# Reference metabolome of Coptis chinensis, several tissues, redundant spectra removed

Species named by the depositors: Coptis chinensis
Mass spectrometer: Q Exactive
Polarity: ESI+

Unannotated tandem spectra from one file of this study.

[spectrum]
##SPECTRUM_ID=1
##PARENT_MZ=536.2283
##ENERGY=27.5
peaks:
292.097 <111>
320.092 <1000>
321.099 <295>
322.106 <174>
334.106 <60>
336.123 <726>
337.127 <153>
338.139 <46>
504.200 <46>
536.228 <703>

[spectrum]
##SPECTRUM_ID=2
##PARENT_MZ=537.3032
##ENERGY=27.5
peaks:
70.017 <8>
81.071 <10>
89.998 <8>
150.867 <9>
268.130 <9>
283.967 <11>
387.776 <12>
537.303 <1000>

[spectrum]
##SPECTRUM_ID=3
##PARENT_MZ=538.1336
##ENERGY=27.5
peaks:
137.060 <123>
175.075 <57>
290.081 <144>
302.079 <40>
304.060 <124>
318.076 <167>
319.084 <682>
334.107 <1000>
538.134 <650>

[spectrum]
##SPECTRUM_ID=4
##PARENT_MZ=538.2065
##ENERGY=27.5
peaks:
58.066 <299>
192.102 <157>
339.102 <49>
354.087 <58>
355.096 <129>
369.115 <66>
382.083 <46>
387.122 <78>
397.107 <99>
415.116 <63>
461.120 <77>
478.123 <64>
493.146 <63>
538.207 <1000>

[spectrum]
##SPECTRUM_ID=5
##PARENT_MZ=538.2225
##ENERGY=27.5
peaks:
318.076 <48>
319.084 <340>
334.107 <1000>
538.223 <496>

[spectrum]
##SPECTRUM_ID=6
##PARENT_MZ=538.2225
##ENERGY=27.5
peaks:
290.081 <44>
318.076 <73>
319.084 <352>
334.107 <1000>
538.226 <551>

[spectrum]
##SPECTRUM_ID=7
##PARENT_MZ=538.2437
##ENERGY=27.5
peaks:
58.066 <917>
137.060 <51>
219.081 <43>
222.069 <37>
237.091 <106>
265.086 <446>
282.088 <152>
297.112 <266>
342.169 <46>
538.244 <1000>

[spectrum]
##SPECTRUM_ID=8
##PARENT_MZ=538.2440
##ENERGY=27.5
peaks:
58.066 <608>
137.060 <114>
219.081 <29>
237.091 <86>
265.086 <296>
282.089 <102>
289.087 <32>
291.102 <47>
297.112 <200>
342.169 <36>
397.108 <32>
412.129 <65>
538.244 <1000>

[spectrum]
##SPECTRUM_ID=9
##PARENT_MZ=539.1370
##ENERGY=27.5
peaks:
61.962 <7>
84.045 <8>
90.863 <7>
514.078 <8>
539.137 <1000>

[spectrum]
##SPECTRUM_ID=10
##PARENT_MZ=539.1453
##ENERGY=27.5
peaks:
143.019 <222>
155.019 <148>
161.030 <159>
173.029 <156>
185.029 <470>
197.030 <151>
227.040 <152>
245.050 <1000>
257.050 <248>
263.061 <144>
275.061 <527>
305.072 <156>
317.072 <171>
539.146 <441>

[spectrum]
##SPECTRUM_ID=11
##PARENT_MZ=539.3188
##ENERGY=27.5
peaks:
81.070 <8>
171.141 <8>
261.856 <9>
500.099 <9>
539.319 <1000>

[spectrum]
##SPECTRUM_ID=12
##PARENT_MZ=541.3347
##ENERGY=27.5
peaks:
108.931 <6>
198.151 <9>
203.052 <10>
212.165 <34>
250.090 <6>
470.047 <7>
541.335 <1000>

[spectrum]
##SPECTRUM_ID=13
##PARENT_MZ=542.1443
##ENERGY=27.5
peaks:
174.055 <89>
276.788 <32>
306.075 <31>
334.106 <79>
336.123 <47>
428.111 <41>
436.120 <47>
442.128 <45>
454.128 <96>
456.107 <146>
470.124 <163>
498.118 <245>
514.146 <202>
542.144 <1000>

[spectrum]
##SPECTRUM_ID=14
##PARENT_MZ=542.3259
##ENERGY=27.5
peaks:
60.082 <138>
126.025 <117>
127.033 <609>
145.043 <54>
185.098 <1000>
186.106 <309>
334.107 <82>
498.336 <601>
508.145 <55>
542.325 <170>

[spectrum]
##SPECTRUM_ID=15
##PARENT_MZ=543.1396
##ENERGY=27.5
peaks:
172.039 <90>
190.050 <1000>
218.045 <53>
334.107 <57>
543.140 <398>

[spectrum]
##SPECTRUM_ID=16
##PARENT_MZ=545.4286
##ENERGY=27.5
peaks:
104.026 <28>
238.141 <685>
478.697 <28>
545.430 <1000>

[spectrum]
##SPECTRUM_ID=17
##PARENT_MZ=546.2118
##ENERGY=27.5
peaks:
320.091 <1000>
486.115 <45>
498.118 <148>
546.217 <340>

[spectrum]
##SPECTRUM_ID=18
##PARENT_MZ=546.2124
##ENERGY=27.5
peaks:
292.096 <72>
319.084 <47>
320.091 <140>
321.099 <169>
334.107 <84>
336.122 <1000>
498.152 <57>
502.185 <89>
514.183 <48>
516.161 <84>
530.182 <177>
531.188 <68>
546.215 <622>

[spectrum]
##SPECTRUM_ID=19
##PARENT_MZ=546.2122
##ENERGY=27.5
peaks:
320.092 <1000>
546.213 <441>

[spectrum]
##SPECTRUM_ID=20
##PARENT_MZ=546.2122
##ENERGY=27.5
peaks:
320.092 <1000>
546.213 <441>

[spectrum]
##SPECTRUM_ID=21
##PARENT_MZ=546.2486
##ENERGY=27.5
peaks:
190.050 <131>
318.077 <70>
319.084 <369>
320.092 <579>
334.107 <931>
336.125 <66>
470.124 <159>
502.224 <74>
516.126 <136>
546.252 <1000>

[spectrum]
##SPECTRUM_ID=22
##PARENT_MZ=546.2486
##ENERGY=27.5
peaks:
190.050 <131>
318.077 <70>
319.084 <369>
320.092 <579>
334.107 <931>
336.125 <66>
470.124 <159>
502.224 <74>
516.126 <136>
546.252 <1000>

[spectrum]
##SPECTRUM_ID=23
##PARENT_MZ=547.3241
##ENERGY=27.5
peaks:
201.122 <28>
529.389 <47>
547.323 <1000>

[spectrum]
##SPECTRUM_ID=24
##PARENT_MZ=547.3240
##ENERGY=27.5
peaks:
57.071 <9>
67.055 <13>
119.086 <11>
135.895 <12>
176.928 <11>
258.131 <10>
269.879 <10>
547.324 <1000>

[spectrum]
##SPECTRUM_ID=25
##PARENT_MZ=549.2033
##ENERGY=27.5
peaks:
290.081 <85>
304.060 <80>
318.076 <103>
319.084 <407>
320.092 <111>
323.114 <57>
324.119 <53>
334.107 <1000>
338.138 <43>
339.141 <70>

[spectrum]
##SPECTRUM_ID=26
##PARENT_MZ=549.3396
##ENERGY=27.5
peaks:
55.055 <19>
64.923 <14>
81.070 <20>
437.225 <17>
532.444 <21>
537.561 <19>
549.338 <1000>

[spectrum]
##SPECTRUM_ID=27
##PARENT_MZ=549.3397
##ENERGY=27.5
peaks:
92.214 <13>
252.826 <9>
549.340 <1000>

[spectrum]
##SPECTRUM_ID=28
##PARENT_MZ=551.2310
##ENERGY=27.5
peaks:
287.110 <1000>
305.107 <43>

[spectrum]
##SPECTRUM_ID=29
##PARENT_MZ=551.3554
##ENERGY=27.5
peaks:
61.924 <13>
67.055 <14>
81.071 <17>
150.016 <16>
551.354 <1000>

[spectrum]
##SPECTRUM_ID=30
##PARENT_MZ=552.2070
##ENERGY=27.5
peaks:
58.066 <1000>
133.101 <81>
145.029 <183>
147.044 <51>
177.055 <302>
375.123 <42>
552.206 <803>

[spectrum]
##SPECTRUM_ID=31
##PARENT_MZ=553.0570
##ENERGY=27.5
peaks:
210.941 <1000>
381.079 <134>

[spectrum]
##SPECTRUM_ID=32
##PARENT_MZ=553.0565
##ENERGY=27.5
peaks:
210.941 <1000>
228.942 <41>
381.079 <121>

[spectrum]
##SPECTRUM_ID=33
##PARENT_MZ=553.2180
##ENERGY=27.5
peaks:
292.096 <93>
320.092 <113>
321.099 <332>
336.123 <1000>
337.126 <49>
553.215 <449>

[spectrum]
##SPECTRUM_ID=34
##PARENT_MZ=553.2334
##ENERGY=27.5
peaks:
320.092 <1000>
553.233 <396>

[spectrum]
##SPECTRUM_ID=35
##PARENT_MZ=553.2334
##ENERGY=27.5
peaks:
320.092 <1000>
553.233 <396>

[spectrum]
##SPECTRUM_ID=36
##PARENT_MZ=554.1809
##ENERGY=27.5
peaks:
320.092 <1000>

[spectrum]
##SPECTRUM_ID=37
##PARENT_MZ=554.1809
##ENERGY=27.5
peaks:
320.092 <1000>

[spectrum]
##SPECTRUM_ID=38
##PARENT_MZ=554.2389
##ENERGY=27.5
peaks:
58.066 <390>
263.070 <57>
281.081 <659>
295.098 <36>
296.104 <837>
321.097 <35>
477.154 <61>
554.241 <1000>

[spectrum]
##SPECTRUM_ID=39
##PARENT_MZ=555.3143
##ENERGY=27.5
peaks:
95.015 <12>
101.010 <14>
127.954 <13>
208.092 <14>
555.314 <1000>

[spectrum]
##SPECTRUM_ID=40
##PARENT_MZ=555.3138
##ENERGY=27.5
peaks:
81.013 <5>
174.787 <6>
345.383 <6>
393.265 <10>
399.829 <6>
417.854 <7>
506.784 <6>
537.299 <20>
543.242 <7>
555.314 <1000>

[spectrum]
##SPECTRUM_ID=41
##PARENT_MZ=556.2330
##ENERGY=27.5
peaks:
290.080 <86>
304.062 <51>
318.077 <100>
319.084 <270>
320.092 <339>
334.107 <619>
336.124 <49>
526.224 <54>
556.235 <1000>

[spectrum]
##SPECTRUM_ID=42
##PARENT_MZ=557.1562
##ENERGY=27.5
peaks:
143.019 <132>
161.030 <136>
169.034 <165>
173.029 <127>
185.030 <312>
187.045 <154>
215.040 <180>
245.051 <848>
275.061 <1000>
293.071 <120>
305.073 <137>
335.082 <214>
365.093 <135>
557.158 <334>

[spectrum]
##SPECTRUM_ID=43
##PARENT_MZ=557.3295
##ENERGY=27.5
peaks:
81.071 <6>
93.070 <7>
95.086 <5>
107.086 <10>
127.039 <6>
133.102 <5>
147.117 <8>
219.174 <7>
220.177 <9>
336.125 <9>
337.129 <7>
395.279 <10>
539.326 <7>
557.330 <1000>

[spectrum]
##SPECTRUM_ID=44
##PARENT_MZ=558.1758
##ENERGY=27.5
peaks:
290.080 <147>
304.059 <152>
318.076 <125>
319.084 <498>
320.089 <48>
334.107 <1000>
402.098 <288>
558.173 <379>

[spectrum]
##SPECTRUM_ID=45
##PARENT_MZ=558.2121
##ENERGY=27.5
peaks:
320.092 <1000>
558.210 <203>

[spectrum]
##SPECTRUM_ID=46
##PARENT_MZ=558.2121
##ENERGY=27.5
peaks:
320.092 <1000>
558.210 <203>

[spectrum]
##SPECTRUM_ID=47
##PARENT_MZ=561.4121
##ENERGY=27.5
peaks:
561.412 <1000>

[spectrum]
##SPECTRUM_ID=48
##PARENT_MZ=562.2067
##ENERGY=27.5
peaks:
153.127 <114>
207.066 <44>
308.129 <57>
319.084 <98>
320.093 <100>
321.099 <119>
322.106 <79>
323.113 <41>
334.108 <128>
336.123 <1000>
337.130 <140>
338.133 <72>
532.198 <72>
562.209 <738>

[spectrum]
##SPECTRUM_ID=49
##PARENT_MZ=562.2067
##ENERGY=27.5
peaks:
153.127 <114>
207.066 <44>
308.129 <57>
319.084 <98>
320.093 <100>
321.099 <119>
322.106 <79>
323.113 <41>
334.108 <128>
336.123 <1000>
337.130 <140>
338.133 <72>
532.198 <72>
562.209 <738>

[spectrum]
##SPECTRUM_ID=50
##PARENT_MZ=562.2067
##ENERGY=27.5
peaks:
153.127 <114>
207.066 <44>
308.129 <57>
319.084 <98>
320.093 <100>
321.099 <119>
322.106 <79>
323.113 <41>
334.108 <128>
336.123 <1000>
337.130 <140>
338.133 <72>
532.198 <72>
562.209 <738>

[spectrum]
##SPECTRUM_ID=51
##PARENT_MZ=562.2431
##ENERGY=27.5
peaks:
320.092 <1000>
336.123 <40>
562.243 <343>

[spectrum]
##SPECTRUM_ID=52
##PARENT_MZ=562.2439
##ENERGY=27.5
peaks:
292.097 <52>
320.092 <279>
321.099 <149>
336.123 <1000>
562.245 <510>

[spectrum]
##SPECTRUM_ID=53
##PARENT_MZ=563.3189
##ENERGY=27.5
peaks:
81.071 <10>
91.055 <8>
93.070 <14>
95.050 <7>
95.086 <9>
95.880 <6>
105.070 <9>
109.101 <7>
119.085 <8>
121.065 <6>
121.101 <10>
147.117 <11>
177.901 <7>
563.318 <1000>

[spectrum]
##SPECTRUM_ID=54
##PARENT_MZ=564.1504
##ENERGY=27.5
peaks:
320.092 <1000>

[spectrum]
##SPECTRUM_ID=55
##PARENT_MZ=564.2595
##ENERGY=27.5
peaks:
320.092 <121>
321.098 <93>
336.123 <1000>
564.261 <435>

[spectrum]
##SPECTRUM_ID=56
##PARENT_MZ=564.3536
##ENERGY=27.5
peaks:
87.045 <50>
320.092 <24>
321.099 <49>
323.113 <34>
334.108 <31>
336.123 <171>
337.127 <29>
338.137 <101>
368.258 <138>
386.269 <301>
404.278 <28>
460.304 <58>
478.316 <65>
564.352 <1000>

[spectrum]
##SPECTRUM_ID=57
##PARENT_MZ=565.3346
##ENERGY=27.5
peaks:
81.071 <6>
143.895 <6>
269.099 <5>
352.982 <5>
420.454 <5>
489.876 <6>
510.376 <5>
565.335 <1000>

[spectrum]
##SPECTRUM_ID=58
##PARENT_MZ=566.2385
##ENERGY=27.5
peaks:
137.060 <175>
149.060 <142>
176.071 <387>
192.065 <393>
199.075 <109>
320.092 <243>
321.099 <229>
323.116 <163>
336.123 <1000>
337.126 <136>
338.137 <483>
351.216 <97>
534.250 <130>
566.239 <963>

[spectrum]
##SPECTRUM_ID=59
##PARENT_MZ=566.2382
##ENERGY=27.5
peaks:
137.060 <89>
149.060 <198>
176.071 <403>
177.078 <85>
192.065 <423>
194.082 <92>
199.075 <117>
239.069 <72>
320.092 <138>
321.099 <117>
336.123 <444>
338.138 <234>
351.217 <73>
566.236 <1000>

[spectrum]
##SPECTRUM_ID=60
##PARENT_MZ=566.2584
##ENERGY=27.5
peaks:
161.060 <205>
177.055 <278>
181.086 <155>
205.050 <742>
207.066 <207>
307.118 <393>
319.085 <272>
323.117 <173>
334.108 <631>
336.123 <1000>
337.132 <157>
338.139 <592>
352.154 <347>
399.144 <151>

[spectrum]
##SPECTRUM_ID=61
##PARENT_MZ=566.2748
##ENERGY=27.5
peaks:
149.060 <120>
161.060 <41>
176.071 <1000>
178.086 <122>
255.100 <51>
271.096 <48>
320.091 <52>
321.099 <96>
336.123 <463>
548.267 <54>
566.275 <912>

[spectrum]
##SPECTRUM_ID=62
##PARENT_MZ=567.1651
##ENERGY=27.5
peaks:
282.052 <71>
297.076 <1000>

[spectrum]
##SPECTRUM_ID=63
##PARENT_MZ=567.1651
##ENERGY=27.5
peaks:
297.076 <1000>
567.165 <144>

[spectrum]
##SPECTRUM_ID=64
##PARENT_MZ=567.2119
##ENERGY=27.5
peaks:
292.096 <81>
320.092 <106>
321.100 <268>
336.123 <1000>
567.213 <354>

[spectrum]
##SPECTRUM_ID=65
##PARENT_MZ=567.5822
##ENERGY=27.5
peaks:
284.295 <1000>

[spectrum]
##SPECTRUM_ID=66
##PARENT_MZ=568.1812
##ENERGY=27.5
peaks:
308.091 <1000>
568.181 <390>

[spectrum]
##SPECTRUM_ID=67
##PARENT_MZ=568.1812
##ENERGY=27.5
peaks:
308.092 <1000>
568.181 <375>

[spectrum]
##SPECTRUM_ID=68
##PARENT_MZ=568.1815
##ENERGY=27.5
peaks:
308.092 <1000>
320.092 <41>
568.179 <410>

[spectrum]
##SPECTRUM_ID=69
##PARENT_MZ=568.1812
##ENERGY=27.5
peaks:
308.091 <1000>
568.181 <390>

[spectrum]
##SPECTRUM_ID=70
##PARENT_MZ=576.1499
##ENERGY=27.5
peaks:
190.050 <156>
320.092 <183>
336.086 <134>
364.081 <225>
410.102 <144>
438.095 <136>
454.091 <82>
467.099 <50>
482.086 <51>
484.101 <74>
485.110 <83>
498.124 <135>
513.102 <61>
544.124 <1000>

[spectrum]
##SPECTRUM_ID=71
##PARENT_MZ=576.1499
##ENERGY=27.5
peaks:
319.084 <75>
334.107 <234>
338.138 <68>
392.110 <61>
458.087 <55>
472.064 <74>
484.104 <57>
486.083 <41>
487.088 <151>
502.113 <881>
576.149 <1000>

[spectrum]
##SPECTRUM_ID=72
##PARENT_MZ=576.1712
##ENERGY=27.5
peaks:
167.070 <161>
235.076 <150>
253.085 <90>
263.070 <200>
281.080 <213>
308.066 <128>
309.074 <111>
313.107 <215>
323.091 <311>
326.077 <70>
340.119 <95>
341.103 <228>
358.129 <188>
576.170 <1000>

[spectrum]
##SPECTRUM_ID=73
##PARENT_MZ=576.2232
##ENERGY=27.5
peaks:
292.097 <42>
320.092 <1000>
336.120 <56>
576.224 <224>

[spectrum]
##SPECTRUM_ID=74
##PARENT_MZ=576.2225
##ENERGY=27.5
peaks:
320.092 <1000>
576.222 <210>

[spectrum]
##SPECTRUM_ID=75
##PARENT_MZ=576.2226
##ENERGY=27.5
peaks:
292.099 <61>
308.127 <102>
320.092 <1000>
320.123 <71>
321.099 <64>
322.107 <87>
334.109 <58>
336.123 <367>
337.130 <302>
348.124 <60>
350.139 <74>
352.154 <730>
576.225 <618>

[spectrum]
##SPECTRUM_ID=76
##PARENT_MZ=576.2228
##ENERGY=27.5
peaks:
308.127 <164>
320.092 <373>
321.101 <53>
322.107 <98>
336.123 <370>
337.131 <319>
348.125 <49>
350.139 <89>
352.154 <1000>
576.224 <470>

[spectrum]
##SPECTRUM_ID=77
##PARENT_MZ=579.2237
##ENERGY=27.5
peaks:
67.055 <31>
81.071 <30>
95.086 <22>
434.210 <64>
463.253 <30>
466.200 <24>
473.202 <31>
474.204 <27>
489.230 <103>
502.202 <29>
507.241 <30>
517.224 <449>
535.228 <97>
579.223 <1000>

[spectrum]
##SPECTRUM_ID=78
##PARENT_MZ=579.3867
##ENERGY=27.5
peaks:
67.055 <13>
79.043 <10>
237.098 <11>
266.270 <11>
267.120 <20>
276.342 <12>
363.763 <11>
404.681 <11>
502.025 <12>
554.250 <15>
579.387 <1000>

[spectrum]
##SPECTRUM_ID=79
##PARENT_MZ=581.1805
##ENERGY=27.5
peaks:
296.068 <71>
311.091 <1000>
581.181 <162>

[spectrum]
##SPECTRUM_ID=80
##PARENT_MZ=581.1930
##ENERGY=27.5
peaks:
201.061 <270>
213.061 <200>
219.071 <98>
225.060 <45>
231.071 <116>
243.072 <173>
303.092 <1000>
321.103 <305>
483.159 <49>
521.171 <57>

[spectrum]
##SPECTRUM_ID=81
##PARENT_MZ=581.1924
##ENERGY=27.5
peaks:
145.007 <97>
157.008 <150>
163.017 <117>
175.018 <149>
187.018 <90>
201.035 <69>
201.060 <303>
205.029 <107>
213.061 <216>
219.071 <74>
231.071 <133>
243.071 <157>
303.093 <1000>
321.104 <387>

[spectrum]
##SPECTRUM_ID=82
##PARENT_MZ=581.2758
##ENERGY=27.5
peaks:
81.071 <49>
108.892 <38>
135.853 <37>
242.247 <52>
290.268 <40>
420.229 <46>
421.238 <54>
434.249 <45>
452.219 <55>
465.236 <46>
493.260 <410>
494.267 <57>
521.260 <117>
581.276 <1000>

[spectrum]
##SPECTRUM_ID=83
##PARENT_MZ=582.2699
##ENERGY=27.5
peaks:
148.052 <47>
149.060 <186>
175.064 <56>
176.071 <429>
177.078 <98>
192.066 <596>
194.081 <139>
215.106 <116>
241.123 <47>
255.101 <78>
330.184 <75>
336.122 <110>
352.156 <53>
582.271 <1000>

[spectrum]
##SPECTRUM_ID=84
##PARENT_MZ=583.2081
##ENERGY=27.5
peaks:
155.019 <40>
161.029 <46>
201.061 <415>
213.061 <257>
219.071 <132>
231.071 <144>
243.071 <203>
303.092 <1000>
321.103 <319>
583.209 <428>

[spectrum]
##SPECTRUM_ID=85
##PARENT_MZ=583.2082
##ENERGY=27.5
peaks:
201.061 <346>
213.061 <242>
219.071 <124>
225.061 <50>
231.071 <125>
243.071 <196>
303.092 <1000>
321.103 <313>
583.208 <421>

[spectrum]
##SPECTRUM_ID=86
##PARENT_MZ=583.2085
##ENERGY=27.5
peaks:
201.061 <350>
213.061 <286>
219.071 <115>
225.060 <70>
231.071 <156>
243.071 <199>
303.092 <1000>
305.090 <101>
321.103 <346>
583.209 <504>

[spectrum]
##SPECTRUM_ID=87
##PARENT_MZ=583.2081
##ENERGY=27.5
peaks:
155.019 <42>
173.030 <42>
177.061 <46>
201.061 <398>
213.061 <253>
219.071 <124>
225.061 <43>
231.071 <153>
243.071 <213>
303.092 <1000>
321.103 <343>
583.209 <451>

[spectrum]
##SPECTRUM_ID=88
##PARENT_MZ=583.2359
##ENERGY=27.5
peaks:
121.065 <887>
150.091 <102>
152.057 <273>
162.076 <124>
201.061 <40>
264.123 <50>
282.133 <1000>
300.144 <677>
303.092 <87>

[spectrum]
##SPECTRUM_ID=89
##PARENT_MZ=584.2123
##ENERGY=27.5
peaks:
320.092 <1000>
584.213 <305>

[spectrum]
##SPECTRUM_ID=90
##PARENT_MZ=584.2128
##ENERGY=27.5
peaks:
320.092 <1000>
584.212 <270>

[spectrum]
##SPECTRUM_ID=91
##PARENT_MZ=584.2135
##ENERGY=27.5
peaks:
320.091 <1000>
584.213 <322>
